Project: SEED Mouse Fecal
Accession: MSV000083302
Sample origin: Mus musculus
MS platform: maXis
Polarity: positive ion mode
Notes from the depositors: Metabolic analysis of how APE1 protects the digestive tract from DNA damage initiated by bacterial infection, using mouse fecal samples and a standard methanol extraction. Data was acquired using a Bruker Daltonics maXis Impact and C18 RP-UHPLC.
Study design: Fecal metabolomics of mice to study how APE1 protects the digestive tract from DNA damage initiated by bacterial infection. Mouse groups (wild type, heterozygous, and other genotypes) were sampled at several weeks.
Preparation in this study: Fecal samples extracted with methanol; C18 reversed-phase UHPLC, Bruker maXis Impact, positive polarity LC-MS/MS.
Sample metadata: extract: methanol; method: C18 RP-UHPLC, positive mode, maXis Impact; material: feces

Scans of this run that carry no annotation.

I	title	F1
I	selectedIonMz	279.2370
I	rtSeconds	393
#Peak m/z	rel. int.
67.0564	40.4
79.0572	20.2
81.0719	98.7
82.0746	4.9
91.0570	6.8
93.0730	28.1
94.0753	3.8
95.0878	100.0
96.0924	6.7
105.0729	8.0
107.0880	18.1
109.1036	34.3
117.0720	4.1
119.0889	6.7
121.1036	9.7
123.1199	10.1
131.0873	18.0
132.0932	4.8
133.1031	5.1
135.1194	11.5
137.1360	7.9
145.1040	7.3
147.1196	6.2
149.1350	10.3
159.1197	9.2
163.1129	4.1
163.1517	3.5
173.1353	9.5

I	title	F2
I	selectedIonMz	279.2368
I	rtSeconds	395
#Peak m/z	rel. int.
65.0414	4.4
67.0562	30.1
79.0568	16.6
81.0721	75.5
82.0765	4.0
91.0559	10.1
93.0725	18.3
95.0878	100.0
96.0915	8.7
97.0675	3.3
105.0725	5.2
107.0880	15.5
109.1037	28.5
117.0726	5.1
119.0882	9.1
121.1035	14.1
123.1197	10.9
131.0880	16.0
133.1034	4.1
135.1201	13.6
137.1355	5.1
145.1044	10.3
147.1209	5.3
149.0986	3.2
149.1346	14.4
159.1198	5.2
163.1164	3.3
173.1351	8.5

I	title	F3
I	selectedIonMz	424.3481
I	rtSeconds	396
#Peak m/z	rel. int.
85.0305	27.3
93.0733	3.9
105.0729	3.0
109.1062	4.7
121.1040	5.4
123.0827	3.0
123.1197	4.7
131.0876	3.0
133.1035	4.6
144.1051	3.3
149.0989	100.0
149.1359	4.7
150.1036	7.6
161.1372	3.0
163.1161	3.0
175.1160	9.8
181.0880	3.6
189.1310	27.3
190.1384	4.4
201.1313	6.8
203.1481	7.7
204.1488	3.1
229.1637	3.3
257.1960	2.8
317.1857	7.8
335.1968	12.2
353.2045	3.3
424.3501	27.0

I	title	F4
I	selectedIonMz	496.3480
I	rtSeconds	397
#Peak m/z	rel. int.
86.0987	5.6
104.1095	24.3
105.1126	1.5
125.0025	7.2
166.0661	1.7
184.0769	100.0
185.0801	6.6
258.1143	2.4
313.2794	4.7
314.2833	1.1
478.3375	4.6
479.3399	1.3
496.3472	13.6

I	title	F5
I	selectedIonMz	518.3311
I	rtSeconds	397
#Peak m/z	rel. int.
85.1024	1.4
86.0985	6.0
104.1095	36.3
105.1126	2.1
123.0441	1.5
123.0821	1.2
146.9852	17.4
176.9957	1.1
181.0866	1.3
184.0768	6.2
313.2799	23.5
314.2849	4.6
315.2865	1.1
415.2298	2.1
459.2555	100.0
460.2594	27.3
461.2601	4.1
478.3355	2.0
515.3112	1.1
515.3773	1.5
518.3300	14.7

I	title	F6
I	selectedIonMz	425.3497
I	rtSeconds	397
#Peak m/z	rel. int.
85.0305	10.4
93.0723	6.4
105.0729	4.0
107.0876	5.0
109.1045	5.1
121.1047	6.2
123.0455	8.6
123.0809	6.0
123.1207	5.3
135.0824	4.1
137.0974	4.9
149.0992	100.0
150.1022	12.4
163.1121	5.5
173.1402	4.7
175.1148	13.9
177.0911	4.3
181.0876	3.8
187.1140	3.9
189.1313	36.3
190.1365	5.9
201.1311	5.6
203.1475	7.1
215.1474	4.7
237.1160	4.8
257.1954	4.3
423.2349	4.0
425.3475	8.9

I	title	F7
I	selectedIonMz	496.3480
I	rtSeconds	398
#Peak m/z	rel. int.
86.0990	5.4
104.1095	25.8
105.1128	1.5
125.0024	7.8
155.0133	1.3
166.0662	1.6
184.0769	100.0
185.0803	6.3
258.1148	2.4
313.2790	4.7
314.2844	1.0
478.3365	4.2
479.3399	1.1
496.3474	12.7

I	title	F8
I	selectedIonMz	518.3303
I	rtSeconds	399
#Peak m/z	rel. int.
86.0989	8.2
95.0870	1.8
104.1086	12.8
113.0618	1.9
123.0458	3.6
123.1188	1.6
125.0013	6.8
131.0719	4.6
137.0614	2.4
146.9845	7.0
176.9954	2.3
177.0950	1.7
181.0849	2.3
184.0767	100.0
185.0798	2.0
197.0849	2.5
249.1152	1.7
251.0376	1.7
255.1242	1.7
313.2797	10.5
317.2137	2.2
459.2551	42.5
460.2578	10.6
497.3645	2.0
515.2812	3.1
515.3779	4.3
516.3679	2.9
518.3318	3.8

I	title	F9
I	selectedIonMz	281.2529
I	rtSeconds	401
#Peak m/z	rel. int.
67.0564	21.1
69.0720	18.8
79.0567	23.3
81.0723	83.4
83.0880	25.5
91.0566	30.3
93.0724	40.8
95.0880	100.0
97.0670	12.4
97.1033	26.0
105.0724	33.3
107.0881	37.4
109.1035	47.0
111.0829	10.4
119.0883	37.4
121.1034	38.4
123.1192	20.6
133.1044	39.6
135.1195	29.0
147.1200	27.0
149.1364	19.4
151.1142	10.3
161.1355	26.3
163.1518	17.9
165.1299	10.2
175.1521	14.9
189.1670	9.9
245.2304	12.5

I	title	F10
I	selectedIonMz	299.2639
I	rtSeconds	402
#Peak m/z	rel. int.
67.0566	11.3
69.0719	19.9
79.0567	24.1
81.0725	62.2
83.0880	36.7
91.0567	19.3
93.0725	33.7
95.0879	100.0
97.0675	16.9
97.1038	39.9
105.0723	32.6
107.0882	41.1
109.1034	64.1
111.0832	13.8
119.0881	37.5
121.1034	42.6
123.1196	23.0
133.1038	51.9
135.1197	46.3
137.0988	10.4
137.1349	13.1
147.1196	38.3
149.1355	33.8
161.1358	32.1
163.1516	23.4
175.1517	20.0
189.1683	11.9
245.2311	11.8

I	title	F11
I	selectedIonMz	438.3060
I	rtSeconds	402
#Peak m/z	rel. int.
93.0729	3.3
95.0879	4.0
109.1027	4.3
121.1053	6.0
123.0436	3.7
133.1026	3.3
137.0609	3.4
140.0718	5.2
147.1198	3.7
149.1002	4.3
159.1202	3.9
165.0944	3.0
181.0875	3.2
195.1024	3.3
266.2892	100.0
267.2923	24.4
284.3009	20.1
285.3039	4.7
357.3203	3.0
364.2674	6.9
375.3327	3.5
384.3331	4.0
385.3159	7.9
386.3223	3.6
402.3403	5.0
403.3301	5.3
420.2948	5.1
438.3062	8.1

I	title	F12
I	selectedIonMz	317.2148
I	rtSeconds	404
#Peak m/z	rel. int.
79.0565	7.6
91.0576	5.2
95.0885	9.0
97.0686	7.5
109.0679	4.9
111.0849	5.5
113.0631	5.5
121.1043	10.5
123.0848	9.3
133.1023	5.0
163.1514	6.7
177.1689	6.7
256.1786	5.0
259.1385	5.2
317.2137	100.0

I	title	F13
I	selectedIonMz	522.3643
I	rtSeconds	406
#Peak m/z	rel. int.
86.0989	4.3
104.1096	24.0
105.1125	1.4
125.0027	6.2
166.0659	1.6
184.0770	100.0
185.0803	6.5
186.0820	1.0
258.1150	2.3
339.2958	3.3
504.3533	4.5
505.3564	1.6
522.3637	16.1

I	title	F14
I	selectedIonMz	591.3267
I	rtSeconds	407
#Peak m/z	rel. int.
124.0782	2.3
180.1057	36.5
181.1082	5.1
273.1658	1.7
277.2233	1.0
295.1214	2.0
299.1448	3.9
301.1605	100.0
302.1637	20.0
303.1747	14.6
304.1777	3.0
466.2418	12.1
467.2443	3.4

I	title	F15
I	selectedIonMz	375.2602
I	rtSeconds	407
#Peak m/z	rel. int.
95.0877	19.2
107.0877	9.1
109.0684	7.1
119.0885	12.0
121.1047	11.9
123.0455	47.3
123.0826	23.2
133.1041	14.4
135.1198	17.5
137.0634	15.5
149.0632	43.6
149.1353	8.8
151.0786	100.0
159.1212	7.9
161.1349	8.9
163.0789	47.6
163.1144	10.3
177.0969	13.0
191.1105	25.6
205.1262	11.0
229.1999	7.0
319.2000	8.0
337.2101	7.0
355.2752	8.2
357.2883	14.2
358.2932	6.9
359.2733	6.9
375.2572	6.9

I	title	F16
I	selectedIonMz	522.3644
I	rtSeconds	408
#Peak m/z	rel. int.
86.0989	5.4
104.1093	23.7
105.1126	1.7
125.0027	6.6
166.0659	1.6
184.0770	100.0
185.0803	6.8
258.1147	2.4
339.2959	3.8
504.3528	4.1
505.3557	1.4
522.3635	13.1

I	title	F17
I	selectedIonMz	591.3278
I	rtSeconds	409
#Peak m/z	rel. int.
123.0450	2.3
124.0786	2.7
137.0602	1.9
180.1055	39.0
181.1086	5.1
193.0852	1.1
197.0817	1.1
209.0814	1.1
214.0522	1.8
273.1632	2.1
277.2229	1.1
293.2069	1.0
295.1210	2.6
295.1574	2.1
299.1442	3.8
301.1605	100.0
302.1628	21.2
303.1746	20.9
304.1772	4.8
317.2183	2.5
318.2193	1.3
319.2219	1.0
466.2415	12.1
467.2432	4.0
589.3634	1.3
589.4602	1.1

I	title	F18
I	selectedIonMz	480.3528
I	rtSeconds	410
#Peak m/z	rel. int.
71.0755	1.6
81.0728	1.8
86.0995	17.0
98.9859	4.2
104.1095	100.0
105.1120	4.1
107.0888	2.1
109.1045	2.6
121.0667	1.6
123.0447	2.1
123.0818	2.3
125.0024	44.9
126.0063	1.7
137.0615	1.9
166.0668	10.6
181.0303	21.8
181.0866	1.7
184.0772	93.7
185.0793	8.4
187.0423	4.9
235.1386	1.8
240.1035	23.8
241.1102	2.4
251.1301	2.2
255.1249	1.7
317.2516	16.3
318.2534	3.1
480.3544	57.4

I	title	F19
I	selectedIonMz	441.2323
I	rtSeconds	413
#Peak m/z	rel. int.
95.0894	17.1
105.0728	9.8
107.0880	8.3
109.1029	16.0
121.1038	13.5
123.0459	17.8
123.0830	11.7
123.1181	12.4
135.1203	13.4
137.1021	8.3
147.1193	11.0
149.0994	43.7
149.1368	8.5
151.0788	9.3
165.0921	23.7
175.1130	8.2
175.1513	8.2
183.0654	8.4
189.1339	18.4
193.0871	8.3
209.0846	8.6
223.0993	16.9
237.1175	10.1
249.1159	16.9
251.1329	11.2
255.1244	8.6
305.1825	8.9
441.2327	100.0

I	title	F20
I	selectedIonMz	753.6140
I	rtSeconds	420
#Peak m/z	rel. int.
121.1036	4.8
123.0446	7.1
135.1201	8.0
137.0616	4.9
149.1354	17.0
151.0764	3.8
151.1145	5.8
163.1516	10.4
177.1684	10.9
181.1256	5.7
189.1668	4.3
191.1830	5.3
195.1417	9.6
197.0808	4.6
209.1577	7.9
223.1747	6.8
235.1719	5.7
245.2317	4.4
249.1875	4.7
253.1098	5.1
263.2067	10.4
277.2204	4.3
323.2783	9.8
341.2902	22.3
342.2936	4.0
359.3006	100.0
360.3042	27.6
664.4495	5.3

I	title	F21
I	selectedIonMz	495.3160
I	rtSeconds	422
#Peak m/z	rel. int.
87.0462	1.7
95.0501	1.4
95.0887	4.4
98.9870	34.0
104.1105	1.6
109.1053	2.7
123.0449	3.2
123.0820	3.3
124.0424	9.2
153.0948	1.6
155.0139	100.0
156.0183	3.4
173.0249	13.3
184.0771	3.5
193.0868	1.5
195.1039	1.3
197.0836	2.2
229.0503	5.9
253.1449	1.3
267.1284	2.4
319.2364	1.6
323.1152	1.3
327.2935	2.3
335.1998	1.4
351.1837	1.4
382.4530	1.4
493.2968	1.7
495.3184	2.1

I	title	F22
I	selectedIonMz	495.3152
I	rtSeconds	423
#Peak m/z	rel. int.
95.0882	5.4
98.9869	30.2
109.1041	5.9
117.0932	1.3
119.0869	1.8
121.1021	2.4
123.0452	3.3
123.1217	2.1
124.0414	3.4
155.0134	100.0
156.0145	2.7
173.0252	12.1
179.0729	1.5
184.0761	3.5
193.0865	3.6
197.0813	2.5
229.0527	7.6
237.1121	1.7
249.1158	1.9
251.1282	1.8
291.1652	1.4
295.1536	2.1
319.2303	3.0
329.2171	1.4
447.2646	1.7
493.2504	1.4
493.3563	1.9
495.3179	6.2

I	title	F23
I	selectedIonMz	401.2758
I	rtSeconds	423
#Peak m/z	rel. int.
95.0884	3.2
107.0883	2.5
121.1042	3.0
123.0452	1.7
123.0824	7.7
123.1192	3.0
135.1188	4.2
137.0605	2.5
147.1183	2.0
149.1361	3.3
151.0784	100.0
152.0821	10.7
163.0770	1.6
163.1154	3.4
165.0935	1.8
176.0869	2.1
177.0947	8.5
177.1305	3.0
189.0947	2.2
191.1104	31.0
192.1139	4.3
195.1447	2.6
203.1103	2.3
203.1832	2.0
205.1260	12.0
206.1332	3.2
217.1251	2.1
219.1425	1.7

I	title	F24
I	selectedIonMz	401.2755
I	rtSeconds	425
#Peak m/z	rel. int.
93.0720	2.5
95.0877	4.9
107.0881	2.1
121.1040	2.0
123.0463	2.1
123.0840	7.0
123.1191	2.9
135.0828	3.1
135.1193	3.7
149.0995	2.7
149.1355	2.4
151.0783	100.0
152.0823	10.1
163.1153	1.9
165.0932	2.2
175.1181	2.5
176.0861	2.6
177.0940	12.0
177.1308	2.9
181.0862	2.1
183.0655	1.9
189.0941	2.5
191.1102	41.5
192.1139	6.1
203.1118	2.8
205.1258	16.6
206.1301	4.3
217.1273	2.1

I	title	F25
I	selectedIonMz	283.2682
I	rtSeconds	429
#Peak m/z	rel. int.
67.0571	11.6
69.0723	42.7
71.0884	11.4
79.0563	34.9
81.0719	58.5
83.0873	70.5
91.0567	13.6
93.0721	80.8
95.0877	83.5
97.0669	55.2
97.1036	61.7
107.0877	95.1
109.1035	49.2
111.0824	32.0
111.1195	14.5
121.1036	99.0
123.1190	16.8
125.0989	29.5
135.1194	100.0
139.1139	32.0
149.1356	70.1
153.1302	21.0
163.1512	41.3
167.1457	11.8
177.1672	22.4
181.1622	10.5
191.1826	16.3
247.2458	18.2

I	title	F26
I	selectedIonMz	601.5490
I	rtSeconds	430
#Peak m/z	rel. int.
95.0877	8.0
97.1032	9.3
121.1033	12.7
125.0984	12.0
135.1194	18.9
139.1146	17.1
143.1095	7.4
149.1357	22.5
153.1305	20.3
157.1257	9.5
163.1510	18.2
167.1464	17.8
171.1412	12.7
177.1669	17.5
181.1626	15.9
185.1568	9.6
191.1827	12.3
195.1778	13.4
199.1729	9.3
209.1935	9.8
213.1883	10.1
227.2052	7.3
247.2464	69.2
248.2503	16.2
265.2573	100.0
266.2603	20.9
283.2678	96.8
284.2712	19.2

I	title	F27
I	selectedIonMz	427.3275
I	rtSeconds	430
#Peak m/z	rel. int.
81.0723	1.7
95.0891	2.3
107.0876	3.4
109.1040	4.5
119.0870	2.3
121.1024	2.7
123.0451	2.7
123.0825	4.6
123.1195	4.0
133.1040	1.9
135.1187	5.9
149.0993	5.1
149.1354	3.4
151.0781	100.0
152.0815	11.1
153.1306	2.8
163.1503	2.7
165.0945	10.0
177.0941	10.4
179.1076	2.1
191.1102	24.1
192.1142	6.2
203.1107	3.6
205.1265	12.8
206.1303	2.7
321.2225	2.1
339.2265	7.5
357.2378	3.7

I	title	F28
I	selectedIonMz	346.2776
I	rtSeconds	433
#Peak m/z	rel. int.
107.0853	6.3
123.0451	6.5
123.0832	17.2
151.0789	5.5
179.0703	7.3
197.0816	5.4
346.2757	100.0

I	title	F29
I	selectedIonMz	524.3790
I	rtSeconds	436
#Peak m/z	rel. int.
86.0991	4.5
104.1093	22.8
105.1133	1.5
125.0030	5.5
166.0663	1.6
184.0765	100.0
185.0797	6.0
209.0816	1.1
258.1145	2.0
341.3099	3.5
342.3130	1.1
353.3057	1.6
506.3664	4.4
507.3699	1.3
524.3773	18.3

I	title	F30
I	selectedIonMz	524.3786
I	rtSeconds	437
#Peak m/z	rel. int.
86.0985	5.1
104.1092	21.4
105.1116	1.7
125.0023	7.0
184.0767	100.0
185.0802	7.7
186.0816	1.2
258.1165	2.9
341.3110	3.4
342.3125	1.2
506.3662	6.0
507.3740	1.4
524.3784	17.3

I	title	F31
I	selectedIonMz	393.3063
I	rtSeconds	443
#Peak m/z	rel. int.
95.0896	8.5
97.1059	2.9
123.0467	100.0
123.0832	5.4
124.0491	10.9
137.0618	5.5
145.1049	3.3
147.1179	3.3
149.0616	6.3
149.1348	4.4
171.0363	3.2
181.0838	2.9
182.0476	3.8
193.0869	7.0
209.0796	5.7
223.0996	5.1
237.1083	3.4
323.1526	3.4
333.1758	3.8
335.1941	2.9
347.2992	6.4
375.2938	21.0
376.2890	3.0
391.2462	9.1

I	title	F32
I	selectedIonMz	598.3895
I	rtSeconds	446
#Peak m/z	rel. int.
87.0468	2.1
99.0832	2.5
108.0881	1.4
115.0775	1.9
117.0953	4.0
123.0429	2.4
123.0830	1.7
137.0595	1.3
147.0671	1.4
157.1246	1.8
175.1360	4.0
181.0862	2.3
209.0798	2.1
221.1172	1.3
223.0992	1.7
233.1779	1.7
237.1097	2.1
303.1462	1.4
311.1455	1.7
329.1592	1.5
361.1906	1.9
419.2245	1.4
535.3139	1.6
569.3857	5.1
569.8769	2.9
595.2958	10.1
596.3022	6.5
598.3859	100.0

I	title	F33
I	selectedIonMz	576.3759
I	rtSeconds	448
#Peak m/z	rel. int.
87.0459	1.9
99.0463	1.5
103.0402	1.9
108.0891	1.5
117.0937	1.6
121.1045	1.4
123.0454	4.5
135.1207	1.3
137.0592	2.7
157.1246	1.9
181.0883	3.0
193.1266	1.5
195.1030	1.5
197.0808	1.8
209.0841	1.6
251.1302	1.4
295.1582	1.8
313.2023	1.7
329.1609	2.4
375.2068	1.3
389.2598	1.3
433.2448	2.7
491.2807	1.6
547.3710	3.2
547.8742	2.5
548.3717	1.4
549.3213	1.4
576.3719	100.0

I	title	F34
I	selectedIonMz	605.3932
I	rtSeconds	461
#Peak m/z	rel. int.
103.0411	2.2
111.0833	1.5
117.0925	3.3
123.0427	2.5
137.0584	3.4
165.0934	20.2
166.0981	2.3
175.1350	2.2
181.0868	1.8
195.1040	1.5
197.0800	2.5
209.0809	1.4
211.0951	1.9
255.1228	1.5
295.1180	2.7
295.1540	2.4
297.1306	1.5
329.1602	1.7
331.2290	2.0
375.2049	2.9
431.3948	1.9
433.2438	1.5
576.3881	4.3
576.8859	2.6
602.3809	1.9
603.3316	1.6
603.3971	1.5
605.3918	100.0

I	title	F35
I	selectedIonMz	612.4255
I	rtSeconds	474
#Peak m/z	rel. int.
108.0871	53.0
109.1033	26.3
117.0934	71.5
123.0434	100.0
125.0223	27.1
137.0573	35.2
175.1337	27.3
181.0862	91.2
195.1023	40.7
197.0784	47.3
209.0807	48.4
221.1161	32.4
237.1110	46.7
251.1277	29.6
255.1229	32.2
267.1224	34.3
295.1175	30.5
309.1360	26.3
313.1628	30.5
325.1650	28.1
329.1629	30.3
337.1655	36.9
341.1595	33.1
367.2143	27.4
552.3663	28.4
583.3931	51.2
583.8992	27.1
609.3217	27.3

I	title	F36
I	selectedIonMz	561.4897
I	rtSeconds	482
#Peak m/z	rel. int.
81.0713	27.9
83.0868	41.7
95.0865	62.5
97.1020	62.3
107.0856	28.7
109.1028	49.0
111.1182	25.6
119.0870	26.9
121.1021	27.5
123.0430	45.3
123.1177	45.0
133.1024	51.9
135.1183	32.5
137.1337	28.8
147.1176	58.9
149.1332	37.4
151.1107	28.9
161.1334	43.3
163.1488	31.1
165.1276	26.3
175.1474	41.8
179.1442	37.6
197.0797	26.4
209.0791	28.1
245.2276	96.1
263.2383	100.0
543.4790	34.6
561.4868	72.9

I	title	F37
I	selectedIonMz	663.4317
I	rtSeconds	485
#Peak m/z	rel. int.
103.0400	1.4
117.0911	2.2
123.0424	4.2
123.0810	1.9
137.0586	1.5
175.1340	2.9
179.1049	1.2
181.0837	2.1
193.0861	1.4
195.1006	1.9
197.0795	2.1
209.0800	1.4
211.0953	1.8
237.1106	1.9
267.1222	1.2
295.1555	1.2
329.1562	1.2
353.1534	1.2
375.2146	1.2
433.2457	2.0
447.2957	1.2
491.2840	1.2
549.3307	1.5
634.4172	2.5
634.9280	3.0
661.3315	1.2
661.4556	2.7
663.4293	100.0

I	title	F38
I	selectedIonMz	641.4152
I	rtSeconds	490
#Peak m/z	rel. int.
95.0868	1.6
117.0906	2.9
123.0422	5.8
137.0574	2.2
175.1341	2.0
181.0830	1.3
183.0645	1.5
193.0855	2.1
195.1000	1.7
197.0806	4.0
197.1144	1.3
207.0994	1.3
209.0792	2.2
211.0951	2.1
237.1088	1.9
255.1186	1.8
323.1500	1.9
325.1623	1.3
341.1600	1.5
357.1537	1.6
389.2136	2.2
447.2598	1.5
505.3034	1.3
612.4109	5.2
612.9151	4.4
621.3840	1.4
639.3710	1.6
641.4154	100.0

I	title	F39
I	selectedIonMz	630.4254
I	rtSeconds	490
#Peak m/z	rel. int.
97.0645	46.7
99.0823	40.6
115.0756	44.4
117.0568	59.2
117.0898	48.0
123.0419	93.8
137.0569	85.0
175.1359	49.5
179.1068	41.7
181.0853	77.1
195.1028	81.6
197.0797	65.3
209.0797	97.3
221.1139	48.2
237.1099	56.0
239.0900	45.9
255.1230	69.3
269.1377	46.5
283.1160	43.1
325.1624	40.6
329.1577	100.0
351.1780	46.7
389.2190	69.6
447.2582	82.5
505.2974	68.3
563.3438	78.0
621.3847	57.5
627.4006	49.5

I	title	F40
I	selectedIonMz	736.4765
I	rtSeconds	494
#Peak m/z	rel. int.
87.0453	1.6
99.0824	1.7
103.0413	1.5
117.0920	2.9
123.0426	1.9
137.0555	1.5
157.1051	1.5
157.1226	1.2
175.1341	2.9
179.0705	1.1
186.1263	1.4
197.0778	1.9
209.0809	1.0
233.1773	2.5
237.1109	1.9
255.1200	1.2
295.1560	1.2
313.1952	1.2
347.1786	1.0
389.2539	1.5
405.2138	1.5
447.2975	1.4
579.3391	1.2
637.3721	1.5
695.4166	1.7
707.4689	1.5
707.9874	1.1
736.4755	100.0

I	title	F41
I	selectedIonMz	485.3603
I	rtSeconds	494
#Peak m/z	rel. int.
99.0438	7.3
109.0655	5.5
121.0631	6.4
123.0418	27.1
123.0802	10.8
133.1054	5.4
135.0808	6.9
135.1199	6.6
137.0574	10.8
179.0673	6.0
179.1074	5.7
181.0839	20.2
191.1095	5.0
193.0839	6.8
195.1015	6.5
197.0774	7.9
209.0793	14.1
211.0939	8.9
221.1177	7.1
223.0952	11.8
235.1326	11.3
237.1116	10.2
251.1313	11.1
255.1196	10.7
295.1542	9.4
483.2519	11.5
483.3747	5.0
485.3596	100.0

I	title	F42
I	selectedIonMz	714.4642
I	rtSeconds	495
#Peak m/z	rel. int.
87.0442	1.6
99.0808	1.3
108.0861	1.2
117.0915	3.4
123.0420	3.5
131.0721	1.5
137.0577	1.9
163.0726	1.4
175.1326	2.8
181.0820	2.0
186.1223	1.3
193.0832	1.5
195.0999	1.6
197.0766	2.3
209.0806	1.5
233.1762	1.4
237.1084	1.7
255.1210	1.5
329.1605	1.6
343.1747	1.2
361.1824	1.4
389.2505	1.5
447.2918	1.7
593.3549	1.3
685.4574	1.6
685.9639	1.4
709.4345	1.7
714.4612	100.0

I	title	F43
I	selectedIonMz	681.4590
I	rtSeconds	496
#Peak m/z	rel. int.
99.0807	46.8
103.0397	71.0
117.0918	100.0
123.0431	81.0
137.0573	56.5
157.1226	43.9
161.0812	45.1
175.1339	84.8
193.0858	41.2
195.0998	32.7
197.0814	40.4
209.0801	29.1
211.0939	29.5
237.1102	48.4
253.1084	39.4
255.1202	28.2
271.1136	34.8
329.1560	32.8
375.2019	37.1
385.1838	42.1
433.2412	64.7
491.2835	88.1
549.3222	83.2
550.3287	37.9
607.3669	45.3
665.4111	68.0
666.4089	30.9
679.4241	38.1

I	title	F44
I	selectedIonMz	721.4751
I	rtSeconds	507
#Peak m/z	rel. int.
108.0866	3.0
117.0917	4.0
123.0421	6.7
137.0581	3.8
157.1232	1.8
175.1338	3.1
181.0840	4.2
193.0818	2.2
195.0981	2.9
197.0795	4.6
209.0789	2.5
211.0945	2.1
223.0930	1.9
233.1751	2.0
253.1057	2.0
255.1207	3.6
267.1183	1.7
271.1149	1.7
295.1504	2.0
341.1598	2.0
375.1985	1.7
415.1953	1.7
433.2446	2.2
491.2812	1.9
692.4649	1.7
692.9670	1.9
719.3910	1.6
721.4684	100.0

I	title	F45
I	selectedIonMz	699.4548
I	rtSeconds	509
#Peak m/z	rel. int.
115.0736	1.5
117.0908	4.5
123.0415	3.2
133.0872	1.2
137.0567	2.7
157.1047	1.8
175.1311	2.9
181.0829	1.6
195.1024	1.3
207.1027	1.3
209.0780	2.4
211.0946	1.5
233.1729	1.8
253.1032	1.3
255.1191	1.5
267.1203	1.8
306.2760	2.1
329.1585	1.3
331.2113	1.3
385.1894	1.2
389.2158	1.4
389.2542	1.2
397.1815	1.6
563.3351	1.5
670.4507	3.2
670.9568	1.9
671.4530	1.2
699.4540	100.0

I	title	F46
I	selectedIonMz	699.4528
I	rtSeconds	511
#Peak m/z	rel. int.
87.0443	1.5
115.0756	1.2
117.0914	2.9
123.0403	2.2
137.0573	2.0
175.1319	2.4
181.0843	1.9
209.0812	1.5
211.0949	1.7
223.0929	1.6
233.1730	2.0
237.1100	1.6
253.1056	1.3
255.1197	1.4
306.2785	2.1
329.1570	1.3
341.1585	1.3
353.1539	1.3
369.1858	1.5
389.2487	1.2
447.2848	2.1
448.2638	1.3
505.2952	1.5
621.3806	1.3
670.4515	3.7
670.9513	2.1
671.4599	1.5
699.4534	100.0

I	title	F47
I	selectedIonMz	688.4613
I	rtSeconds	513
#Peak m/z	rel. int.
99.0822	20.8
115.0753	23.1
117.0907	34.5
123.0412	55.8
137.0566	39.4
157.1207	20.4
175.1328	37.0
181.0809	31.4
195.0988	24.1
197.0780	36.8
209.0782	27.1
251.1253	30.6
255.1191	19.4
267.1191	20.6
269.1364	19.1
271.1118	20.3
283.1142	20.6
325.1616	19.8
329.1573	53.2
369.1828	22.2
389.2385	23.1
447.2665	22.5
629.7442	21.0
630.0861	23.9
684.4411	22.8
684.7707	100.0
685.1060	54.5
685.4379	63.0

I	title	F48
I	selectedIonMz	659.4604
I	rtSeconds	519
#Peak m/z	rel. int.
99.0804	27.9
115.0751	28.0
117.0919	57.7
123.0414	23.9
123.0807	17.0
137.0580	19.4
157.1220	27.1
175.1319	47.8
181.0831	33.2
197.0794	31.9
233.1756	17.2
255.1195	18.3
313.1962	24.8
329.1557	17.5
331.2108	26.6
341.1562	24.3
389.2469	69.8
390.2522	18.0
447.2906	100.0
448.2938	17.7
503.3206	22.6
505.3321	87.5
506.3355	20.6
563.3713	47.7
621.4144	39.4
655.7604	20.3
656.0891	28.8
656.4280	18.5

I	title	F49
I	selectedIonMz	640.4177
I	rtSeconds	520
#Peak m/z	rel. int.
117.0912	5.3
123.0423	5.6
123.0799	2.6
137.0563	3.1
166.0914	2.9
175.1318	4.5
181.0855	2.6
193.0828	3.5
195.0990	2.3
197.0770	3.9
209.0776	5.1
211.0930	2.4
223.0919	2.1
253.1397	2.2
267.1232	2.7
279.1199	2.3
323.1451	2.5
329.1567	3.2
331.2096	2.1
341.1564	3.1
389.2525	3.9
447.2893	3.1
505.3338	4.3
525.2858	2.7
563.3823	3.7
585.7233	2.6
637.3883	2.5
640.4122	100.0

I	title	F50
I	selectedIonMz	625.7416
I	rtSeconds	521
#Peak m/z	rel. int.
115.0758	1.8
117.0914	3.9
123.0415	3.4
133.0853	2.9
175.1310	2.0
195.0985	1.9
269.9348	2.4
289.9420	1.9
351.9569	2.6
389.2483	2.0
393.9678	5.4
413.9753	2.7
415.9707	3.3
447.2882	3.3
455.9874	3.1
457.9820	2.2
475.9910	4.9
477.9854	6.8
478.9896	3.2
540.0015	15.4
541.0049	11.4
542.0067	1.9
558.0125	5.8
559.0159	2.7
622.0236	76.6
623.0268	100.0
624.0291	16.1
625.7354	50.9

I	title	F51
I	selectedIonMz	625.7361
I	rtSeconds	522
#Peak m/z	rel. int.
117.0903	2.8
123.0418	3.0
209.0772	1.6
289.9415	1.8
291.9366	2.3
323.1421	1.8
331.9503	3.3
351.9573	2.7
389.2482	1.9
393.9685	3.9
413.9711	2.6
415.9677	2.7
447.2870	2.5
455.9821	5.0
456.9858	2.0
457.9832	2.0
475.9898	4.4
476.9916	1.8
477.9842	5.6
478.9867	3.7
539.9981	15.6
541.0002	9.3
558.0106	5.5
559.0129	3.8
622.0219	85.1
623.0245	100.0
624.0275	17.6
625.7333	38.7
